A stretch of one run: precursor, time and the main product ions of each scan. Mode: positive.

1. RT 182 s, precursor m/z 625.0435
m/z (Th) | int
---: | ---:
331.955 | 2
393.970 | 4
413.978 | 2
455.987 | 3
475.994 | 3
477.990 | 5
540.006 | 14
558.017 | 4
622.029 | 100
623.032 | 20

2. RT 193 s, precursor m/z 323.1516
m/z (Th) | int
---: | ---:
136.075 | 47
149.021 | 5
157.015 | 6
164.070 | 100
165.072 | 11
182.082 | 12
204.137 | 10
235.131 | 5
265.112 | 6
323.152 | 6

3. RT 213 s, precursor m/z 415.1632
m/z (Th) | int
---: | ---:
153.023 | 5
171.033 | 4
209.048 | 16
227.059 | 54
228.062 | 6
245.069 | 100
246.075 | 9
263.080 | 84
264.085 | 7
415.164 | 4

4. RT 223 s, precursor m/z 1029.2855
m/z (Th) | int
---: | ---:
343.083 | 4
369.065 | 32
375.080 | 12
387.076 | 100
388.079 | 15
389.089 | 4
699.174 | 86
700.177 | 42
701.181 | 11
702.190 | 4

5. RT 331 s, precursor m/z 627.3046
m/z (Th) | int
---: | ---:
123.044 | 18
137.056 | 13
181.085 | 11
195.095 | 10
209.080 | 11
237.108 | 14
283.117 | 9
415.971 | 9
624.034 | 100
625.033 | 24

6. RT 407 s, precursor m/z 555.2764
m/z (Th) | int
---: | ---:
123.042 | 14
137.055 | 10
181.085 | 12
237.109 | 14
255.127 | 6
435.212 | 6
523.276 | 10
524.273 | 14
552.277 | 9
553.280 | 100

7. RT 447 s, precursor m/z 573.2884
m/z (Th) | int
---: | ---:
123.042 | 100
123.080 | 56
137.056 | 89
181.086 | 65
197.077 | 96
209.079 | 58
237.107 | 82
269.138 | 67
311.147 | 84
329.154 | 75

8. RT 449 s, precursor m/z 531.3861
m/z (Th) | int
---: | ---:
95.088 | 3
123.041 | 11
123.082 | 4
137.058 | 9
179.068 | 5
197.074 | 5
237.108 | 4
267.120 | 5
271.117 | 4
531.386 | 100

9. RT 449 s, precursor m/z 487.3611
m/z (Th) | int
---: | ---:
123.041 | 12
137.056 | 6
169.090 | 4
181.084 | 6
197.080 | 6
209.078 | 6
223.093 | 4
237.107 | 8
265.106 | 5
487.361 | 100

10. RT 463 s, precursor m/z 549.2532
m/z (Th) | int
---: | ---:
123.040 | 17
179.067 | 20
253.106 | 13
255.121 | 15
375.175 | 16
478.239 | 29
521.255 | 38
522.268 | 19
547.396 | 14
549.251 | 100

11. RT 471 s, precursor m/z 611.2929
m/z (Th) | int
---: | ---:
123.041 | 27
137.057 | 18
181.083 | 19
253.104 | 14
311.145 | 15
549.251 | 19
552.278 | 14
593.278 | 18
609.276 | 43
611.287 | 100

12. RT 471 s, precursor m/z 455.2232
m/z (Th) | int
---: | ---:
109.104 | 53
121.061 | 47
123.041 | 86
123.080 | 55
137.058 | 99
139.074 | 49
179.104 | 46
193.080 | 63
209.079 | 100
237.110 | 47

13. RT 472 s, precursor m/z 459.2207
m/z (Th) | int
---: | ---:
123.041 | 26
137.057 | 11
137.098 | 10
165.056 | 10
183.063 | 10
193.083 | 10
197.078 | 13
255.120 | 12
269.139 | 11
457.349 | 100

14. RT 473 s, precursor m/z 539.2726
m/z (Th) | int
---: | ---:
123.040 | 16
123.079 | 9
139.074 | 9
181.085 | 10
195.103 | 10
237.108 | 11
265.107 | 9
295.151 | 10
351.182 | 9
539.266 | 100

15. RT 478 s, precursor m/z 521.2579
m/z (Th) | int
---: | ---:
123.041 | 6
123.079 | 5
291.166 | 3
449.266 | 5
462.239 | 4
493.261 | 6
519.268 | 6
519.369 | 5
519.398 | 6
521.255 | 100

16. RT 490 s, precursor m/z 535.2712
m/z (Th) | int
---: | ---:
123.041 | 3
193.085 | 2
211.094 | 2
237.109 | 2
255.120 | 2
463.286 | 4
476.261 | 4
507.278 | 3
533.418 | 2
535.271 | 100

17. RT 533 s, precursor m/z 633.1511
m/z (Th) | int
---: | ---:
123.041 | 16
137.057 | 11
181.083 | 15
195.097 | 9
197.077 | 11
237.109 | 9
255.121 | 15
329.158 | 22
341.155 | 8
633.150 | 100

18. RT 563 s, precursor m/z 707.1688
m/z (Th) | int
---: | ---:
123.042 | 14
137.058 | 16
181.082 | 9
193.083 | 7
197.079 | 12
211.090 | 7
237.110 | 9
255.122 | 15
329.155 | 15
707.170 | 100

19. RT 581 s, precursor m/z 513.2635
m/z (Th) | int
---: | ---:
123.042 | 100
137.057 | 60
181.083 | 58
193.083 | 38
195.100 | 31
197.078 | 48
237.110 | 39
251.126 | 43
255.119 | 28
267.122 | 41

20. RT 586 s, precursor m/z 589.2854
m/z (Th) | int
---: | ---:
123.041 | 100
137.058 | 35
181.084 | 53
193.084 | 33
197.078 | 58
237.110 | 37
255.119 | 41
329.158 | 51
587.497 | 71
587.551 | 69

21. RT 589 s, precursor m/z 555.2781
m/z (Th) | int
---: | ---:
123.042 | 100
137.058 | 39
179.069 | 29
181.084 | 83
195.099 | 38
209.079 | 30
223.095 | 34
237.109 | 60
255.120 | 31
295.151 | 48

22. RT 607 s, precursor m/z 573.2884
m/z (Th) | int
---: | ---:
123.042 | 100
137.058 | 41
181.084 | 80
193.081 | 36
195.100 | 49
197.079 | 45
209.078 | 36
237.109 | 69
251.125 | 31
329.158 | 48

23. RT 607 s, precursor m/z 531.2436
m/z (Th) | int
---: | ---:
123.041 | 100
137.057 | 51
181.085 | 34
193.084 | 31
195.097 | 24
197.079 | 39
209.077 | 38
211.095 | 33
255.120 | 39
529.457 | 29

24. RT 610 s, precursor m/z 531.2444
m/z (Th) | int
---: | ---:
123.042 | 100
137.058 | 96
181.083 | 59
197.079 | 60
209.079 | 48
211.094 | 36
237.111 | 37
255.120 | 61
529.427 | 36
529.462 | 39

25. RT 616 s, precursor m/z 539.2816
m/z (Th) | int
---: | ---:
123.042 | 100
177.089 | 26
181.083 | 48
193.084 | 33
195.097 | 38
197.078 | 29
235.126 | 28
237.110 | 47
293.140 | 30
295.152 | 54

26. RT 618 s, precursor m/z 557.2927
m/z (Th) | int
---: | ---:
123.041 | 100
137.056 | 43
179.066 | 35
181.082 | 80
195.099 | 52
209.078 | 38
223.095 | 35
237.110 | 53
255.120 | 37
295.151 | 40

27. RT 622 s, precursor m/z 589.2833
m/z (Th) | int
---: | ---:
123.042 | 100
137.057 | 50
181.083 | 49
183.062 | 27
197.079 | 44
237.108 | 29
255.120 | 45
295.152 | 26
311.147 | 29
329.157 | 42

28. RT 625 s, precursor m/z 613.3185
m/z (Th) | int
---: | ---:
123.042 | 100
137.058 | 29
181.083 | 61
197.077 | 35
235.130 | 30
237.109 | 37
255.121 | 34
295.153 | 36
311.147 | 35
329.157 | 34

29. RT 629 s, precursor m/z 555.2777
m/z (Th) | int
---: | ---:
123.042 | 100
137.057 | 47
179.069 | 29
181.083 | 68
193.084 | 36
195.098 | 56
223.093 | 29
237.110 | 57
255.119 | 42
295.151 | 39

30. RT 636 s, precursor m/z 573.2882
m/z (Th) | int
---: | ---:
123.041 | 100
137.056 | 50
181.083 | 70
195.099 | 43
197.078 | 69
237.110 | 41
255.120 | 52
329.157 | 43
571.501 | 33
573.294 | 29

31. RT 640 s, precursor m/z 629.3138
m/z (Th) | int
---: | ---:
123.042 | 100
137.057 | 58
181.084 | 87
195.100 | 52
197.080 | 57
209.079 | 51
237.109 | 60
255.117 | 42
311.146 | 40
329.157 | 75

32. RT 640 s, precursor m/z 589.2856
m/z (Th) | int
---: | ---:
123.043 | 100
137.057 | 69
181.083 | 85
195.098 | 51
197.079 | 44
209.079 | 59
237.108 | 44
255.120 | 66
329.156 | 63
587.499 | 39

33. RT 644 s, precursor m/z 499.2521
m/z (Th) | int
---: | ---:
123.041 | 100
137.058 | 42
179.105 | 35
181.083 | 76
195.099 | 42
197.079 | 42
223.095 | 35
237.110 | 77
251.126 | 35
255.119 | 41

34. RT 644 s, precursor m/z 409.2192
m/z (Th) | int
---: | ---:
123.041 | 47
179.068 | 49
181.083 | 33
209.079 | 41
223.094 | 40
237.109 | 100
277.143 | 36
349.200 | 33
351.177 | 47
409.220 | 55

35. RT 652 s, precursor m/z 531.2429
m/z (Th) | int
---: | ---:
123.042 | 100
137.057 | 25
181.084 | 49
195.099 | 39
197.078 | 43
209.076 | 28
223.094 | 24
237.109 | 25
255.120 | 50
267.119 | 32

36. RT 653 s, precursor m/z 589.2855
m/z (Th) | int
---: | ---:
123.041 | 100
137.057 | 72
181.082 | 57
195.101 | 43
197.079 | 60
209.079 | 43
237.110 | 45
255.122 | 71
311.148 | 33
329.157 | 69

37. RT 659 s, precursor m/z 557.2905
m/z (Th) | int
---: | ---:
123.041 | 100
137.057 | 52
181.084 | 63
183.063 | 38
193.083 | 30
195.100 | 37
237.110 | 64
255.121 | 40
267.121 | 30
295.152 | 32

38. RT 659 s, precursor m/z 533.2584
m/z (Th) | int
---: | ---:
123.043 | 88
137.058 | 37
165.053 | 27
181.083 | 43
183.061 | 35
197.079 | 64
211.094 | 27
237.111 | 36
255.121 | 100
531.397 | 29

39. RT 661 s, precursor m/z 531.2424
m/z (Th) | int
---: | ---:
123.041 | 100
137.057 | 40
179.068 | 21
181.083 | 34
197.078 | 26
209.079 | 29
211.094 | 21
237.111 | 29
255.121 | 43
267.119 | 19

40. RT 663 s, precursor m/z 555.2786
m/z (Th) | int
---: | ---:
123.042 | 100
137.057 | 50
181.084 | 79
195.100 | 56
197.077 | 41
209.079 | 62
223.096 | 46
237.110 | 84
255.120 | 39
295.150 | 55

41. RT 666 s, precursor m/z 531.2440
m/z (Th) | int
---: | ---:
123.042 | 100
137.058 | 74
181.084 | 66
195.100 | 55
197.078 | 61
209.078 | 45
211.095 | 44
237.112 | 37
255.122 | 63
267.118 | 42

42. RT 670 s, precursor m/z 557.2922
m/z (Th) | int
---: | ---:
123.041 | 100
137.057 | 45
181.083 | 73
195.099 | 46
197.079 | 40
209.077 | 38
223.094 | 35
237.110 | 55
251.126 | 41
255.119 | 33

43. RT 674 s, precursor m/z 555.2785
m/z (Th) | int
---: | ---:
123.042 | 72
137.057 | 52
179.104 | 36
181.084 | 100
195.099 | 44
197.078 | 50
209.078 | 44
223.095 | 37
237.110 | 67
295.152 | 53

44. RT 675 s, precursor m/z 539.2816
m/z (Th) | int
---: | ---:
123.041 | 11
181.083 | 9
193.084 | 6
195.099 | 6
237.109 | 6
281.296 | 14
282.280 | 100
283.283 | 21
295.151 | 8
299.305 | 16

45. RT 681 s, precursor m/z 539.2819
m/z (Th) | int
---: | ---:
123.042 | 39
137.057 | 19
181.082 | 26
195.100 | 23
223.093 | 22
237.110 | 37
281.295 | 22
282.281 | 100
283.284 | 21
295.152 | 19

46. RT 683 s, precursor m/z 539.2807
m/z (Th) | int
---: | ---:
123.041 | 49
179.068 | 24
181.083 | 44
193.084 | 22
195.098 | 25
197.078 | 26
209.079 | 28
235.130 | 23
237.108 | 36
282.279 | 100

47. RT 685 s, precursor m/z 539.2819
m/z (Th) | int
---: | ---:
123.042 | 53
181.083 | 46
195.100 | 30
235.132 | 38
237.109 | 42
282.279 | 100
295.153 | 34
537.266 | 32
537.297 | 29
539.279 | 32

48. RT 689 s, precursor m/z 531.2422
m/z (Th) | int
---: | ---:
123.042 | 100
137.056 | 47
181.084 | 63
193.084 | 33
197.080 | 50
209.077 | 59
211.094 | 35
237.111 | 30
255.122 | 61
267.117 | 28

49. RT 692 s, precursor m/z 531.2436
m/z (Th) | int
---: | ---:
123.042 | 100
137.057 | 57
181.084 | 52
195.098 | 27
197.078 | 40
209.079 | 32
211.095 | 29
237.112 | 29
255.120 | 51
267.120 | 29

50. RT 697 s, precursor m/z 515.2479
m/z (Th) | int
---: | ---:
123.041 | 100
137.057 | 46
181.083 | 67
183.063 | 34
195.099 | 43
197.078 | 49
209.079 | 35
237.110 | 54
251.125 | 32
255.121 | 47

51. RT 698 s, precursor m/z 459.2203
m/z (Th) | int
---: | ---:
123.042 | 100
137.058 | 57
138.065 | 26
181.083 | 56
183.063 | 58
195.098 | 29
197.076 | 43
255.121 | 68
269.135 | 58
329.156 | 28

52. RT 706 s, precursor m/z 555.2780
m/z (Th) | int
---: | ---:
123.041 | 100
137.058 | 49
181.083 | 80
195.098 | 50
209.079 | 43
235.132 | 43
237.109 | 72
251.125 | 42
295.152 | 61
311.148 | 40

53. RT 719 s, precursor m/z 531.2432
m/z (Th) | int
---: | ---:
121.063 | 27
123.041 | 100
137.057 | 56
179.068 | 34
181.085 | 40
195.098 | 32
197.079 | 71
209.079 | 51
237.109 | 42
255.121 | 72

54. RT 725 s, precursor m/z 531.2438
m/z (Th) | int
---: | ---:
123.041 | 100
137.056 | 46
179.068 | 34
181.084 | 78
195.098 | 40
197.078 | 54
209.078 | 31
211.096 | 37
237.108 | 37
255.120 | 60

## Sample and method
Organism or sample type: Ceratotherium simum simum
Instrument: maXis
Preparation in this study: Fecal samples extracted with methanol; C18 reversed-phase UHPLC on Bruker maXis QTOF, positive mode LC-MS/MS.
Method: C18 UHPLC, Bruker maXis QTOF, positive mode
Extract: methanol
Material: feces
Study: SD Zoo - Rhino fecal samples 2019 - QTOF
